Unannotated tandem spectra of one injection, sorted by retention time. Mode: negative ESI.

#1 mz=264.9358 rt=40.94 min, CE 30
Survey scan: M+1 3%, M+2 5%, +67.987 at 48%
n	m/z	相対強度
1	61.9874	4
2	112.9847	100

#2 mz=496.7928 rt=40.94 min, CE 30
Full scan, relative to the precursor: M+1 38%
n	m/z	相対強度
1	142.0400	50
2	146.9381	100
3	229.2085	54
4	312.2184	57
5	353.6963	58
6	411.8017	55

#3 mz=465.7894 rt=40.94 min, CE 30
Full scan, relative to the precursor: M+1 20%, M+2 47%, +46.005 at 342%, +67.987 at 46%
n	m/z	相対強度
1	51.5456	16
2	59.4223	16
3	61.0269	20
4	61.9873	42
5	84.5326	20
6	88.7855	22
7	91.5759	100
8	128.9585	42

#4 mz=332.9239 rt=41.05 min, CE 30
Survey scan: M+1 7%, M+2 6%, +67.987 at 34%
n	m/z	相対強度
1	74.3081	3
2	91.5723	4
3	91.5772	9
4	97.0114	3
5	98.0906	3
6	112.9847	100
7	239.5813	3
8	245.4285	4

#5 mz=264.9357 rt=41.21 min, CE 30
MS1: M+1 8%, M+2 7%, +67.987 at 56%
n	m/z	相対強度
1	91.5748	7
2	96.9588	4
3	112.9847	100

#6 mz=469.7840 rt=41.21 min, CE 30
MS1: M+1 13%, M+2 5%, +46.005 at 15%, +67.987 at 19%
n	m/z	相対強度
1	62.3383	26
2	63.5695	33
3	81.1665	26
4	91.5728	100
5	91.5791	50
6	93.7453	30
7	112.9848	50
8	398.0028	38

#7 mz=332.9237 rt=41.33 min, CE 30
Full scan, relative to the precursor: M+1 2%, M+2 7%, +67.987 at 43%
n	m/z	相対強度
1	112.9847	100
2	180.9744	3

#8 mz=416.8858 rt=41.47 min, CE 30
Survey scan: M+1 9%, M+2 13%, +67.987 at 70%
n	m/z	相対強度
1	61.9870	3
2	112.9848	100
3	129.9753	4
4	147.0191	3
5	156.8617	3
6	180.9731	9
7	248.9607	4
8	355.3494	4

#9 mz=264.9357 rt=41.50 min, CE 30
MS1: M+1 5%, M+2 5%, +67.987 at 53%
n	m/z	相対強度
1	96.9591	4
2	112.9847	100

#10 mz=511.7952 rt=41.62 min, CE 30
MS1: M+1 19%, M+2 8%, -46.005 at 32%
n	m/z	相対強度
1	52.9150	52
2	146.9378	100
3	152.0131	73
4	391.1066	87

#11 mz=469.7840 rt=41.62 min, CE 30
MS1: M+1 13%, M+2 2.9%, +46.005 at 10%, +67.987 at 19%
n	m/z	相対強度
1	102.9993	35
2	112.9844	100
3	133.1692	37
4	168.8945	37

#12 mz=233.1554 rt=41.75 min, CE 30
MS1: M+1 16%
n	m/z	相対強度
1	52.0019	1
2	96.9591	2
3	101.9234	2
4	115.9189	1
5	116.9196	1
6	117.9173	1
7	127.1711	1
8	166.0640	1
9	233.1553	100

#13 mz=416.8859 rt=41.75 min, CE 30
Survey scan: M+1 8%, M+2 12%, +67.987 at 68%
n	m/z	相対強度
1	84.8604	4
2	91.5743	7
3	99.9540	3
4	105.5490	4
5	112.9848	100
6	117.9576	3
7	181.5520	3

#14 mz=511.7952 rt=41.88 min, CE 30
n	m/z	相対強度
1	56.0506	69
2	70.0859	79
3	72.9454	73
4	112.9873	78
5	115.9725	82
6	116.1574	78
7	146.9377	100
8	212.0997	76
9	258.0031	86
10	317.9972	85
11	472.4189	85
12	505.0968	84

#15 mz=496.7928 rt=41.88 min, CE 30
n	m/z	相対強度
1	88.4649	41
2	91.5734	100
3	91.5785	79
4	100.4044	40
5	171.5986	61
6	172.9503	42
7	179.5340	46
8	292.7411	41

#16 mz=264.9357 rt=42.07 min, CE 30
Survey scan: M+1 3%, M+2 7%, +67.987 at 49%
n	m/z	相対強度
1	112.9848	100

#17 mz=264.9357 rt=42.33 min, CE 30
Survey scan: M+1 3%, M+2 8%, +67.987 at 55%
n	m/z	相対強度
1	112.9847	100

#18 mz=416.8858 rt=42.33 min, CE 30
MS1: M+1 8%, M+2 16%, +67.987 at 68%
n	m/z	相対強度
1	112.9847	100
2	129.9746	5
3	145.9717	4
4	180.9731	9
5	287.8168	3
6	383.1444	4

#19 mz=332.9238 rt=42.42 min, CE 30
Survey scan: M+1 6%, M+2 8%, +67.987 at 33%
n	m/z	相対強度
1	91.5738	8
2	112.9847	100
3	116.7729	3
4	180.9733	4

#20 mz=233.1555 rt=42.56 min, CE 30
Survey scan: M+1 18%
n	m/z	相対強度
1	91.5778	3
2	115.9193	1
3	148.9512	1
4	191.3487	1
5	233.1552	100

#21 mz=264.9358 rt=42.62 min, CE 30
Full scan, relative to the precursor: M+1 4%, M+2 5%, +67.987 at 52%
n	m/z	相対強度
1	61.9873	4
2	112.9847	100

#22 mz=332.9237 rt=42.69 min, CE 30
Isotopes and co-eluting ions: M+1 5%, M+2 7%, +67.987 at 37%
n	m/z	相対強度
1	91.5741	8
2	103.9198	3
3	112.9848	100
4	180.9727	5

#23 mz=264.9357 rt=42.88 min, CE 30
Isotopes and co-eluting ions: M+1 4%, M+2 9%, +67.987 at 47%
n	m/z	相対強度
1	112.9848	100

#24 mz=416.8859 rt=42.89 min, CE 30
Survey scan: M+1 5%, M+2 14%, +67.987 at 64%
n	m/z	相対強度
1	112.9847	100
2	129.9745	4
3	180.9728	8

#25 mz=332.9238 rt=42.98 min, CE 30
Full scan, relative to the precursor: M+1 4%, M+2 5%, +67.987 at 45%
n	m/z	相対強度
1	91.5759	12
2	112.9847	100
3	180.9729	4

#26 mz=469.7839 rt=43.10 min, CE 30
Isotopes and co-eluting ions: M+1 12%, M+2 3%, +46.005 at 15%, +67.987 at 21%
n	m/z	相対強度
1	56.8848	52
2	73.6498	45
3	87.2182	43
4	91.5744	72
5	97.8231	48
6	112.9846	100
7	125.7535	41
8	142.5819	49
9	145.9938	46
10	150.5521	41
11	170.0810	51

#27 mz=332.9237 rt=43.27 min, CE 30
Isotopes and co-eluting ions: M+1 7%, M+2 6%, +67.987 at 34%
n	m/z	相対強度
1	91.5763	6
2	112.9847	100

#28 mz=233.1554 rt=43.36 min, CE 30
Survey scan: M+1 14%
n	m/z	相対強度
1	99.9246	1
2	100.9245	2
3	116.9201	2
4	148.9520	1
5	182.1194	1
6	233.1552	100

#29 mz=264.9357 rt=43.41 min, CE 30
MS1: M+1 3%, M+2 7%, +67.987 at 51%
n	m/z	相対強度
1	96.9591	4
2	112.9847	100

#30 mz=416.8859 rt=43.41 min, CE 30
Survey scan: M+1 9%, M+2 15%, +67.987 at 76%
n	m/z	相対強度
1	112.9848	100
2	129.9752	4
3	140.1821	3
4	180.9733	7
5	211.2507	4
6	259.2284	3
7	262.2241	4

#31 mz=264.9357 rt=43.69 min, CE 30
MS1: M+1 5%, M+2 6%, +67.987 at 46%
n	m/z	相対強度
1	112.9847	100

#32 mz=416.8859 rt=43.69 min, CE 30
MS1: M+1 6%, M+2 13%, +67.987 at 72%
n	m/z	相対強度
1	112.9847	100
2	129.9746	4
3	180.9723	7
4	204.8593	4

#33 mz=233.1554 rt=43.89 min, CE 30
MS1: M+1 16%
n	m/z	相対強度
1	99.9241	1
2	100.9246	2
3	101.9234	1
4	121.0285	1
5	192.8279	1
6	233.1552	100

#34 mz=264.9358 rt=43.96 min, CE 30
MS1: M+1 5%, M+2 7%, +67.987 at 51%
n	m/z	相対強度
1	112.9847	100

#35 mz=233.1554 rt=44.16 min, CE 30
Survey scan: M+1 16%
n	m/z	相対強度
1	56.9134	1
2	101.9235	1
3	113.0557	1
4	116.9193	1
5	163.9873	1
6	233.1552	100

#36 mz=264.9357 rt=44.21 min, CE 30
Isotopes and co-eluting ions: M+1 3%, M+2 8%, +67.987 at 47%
n	m/z	相対強度
1	61.9875	3
2	112.9847	100

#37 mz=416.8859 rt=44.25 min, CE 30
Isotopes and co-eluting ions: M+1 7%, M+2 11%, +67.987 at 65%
n	m/z	相対強度
1	61.9873	4
2	112.9847	100
3	113.9873	4
4	121.8700	3
5	130.1086	4
6	142.8153	3
7	151.0305	3
8	180.9726	9
9	244.0446	4
10	248.9605	5
11	358.4271	4

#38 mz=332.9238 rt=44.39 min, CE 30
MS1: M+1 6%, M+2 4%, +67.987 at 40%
n	m/z	相対強度
1	112.9848	100
2	124.8719	3
3	180.9727	5

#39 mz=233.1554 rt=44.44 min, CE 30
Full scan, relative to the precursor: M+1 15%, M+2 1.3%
n	m/z	相対強度
1	61.0878	1
2	100.9251	1
3	101.9236	2
4	116.9203	1
5	135.8779	1
6	146.9095	1
7	148.9510	2
8	233.1552	100

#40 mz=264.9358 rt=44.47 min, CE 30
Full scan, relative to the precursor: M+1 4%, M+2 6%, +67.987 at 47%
n	m/z	相対強度
1	61.9874	3
2	112.9847	100

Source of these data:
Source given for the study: Reticulitermes speratus
Mass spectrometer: Q Exactive
Run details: organism: Reticulitermes speratus; isolate: QF_MT548; tissue: Queen food
Repository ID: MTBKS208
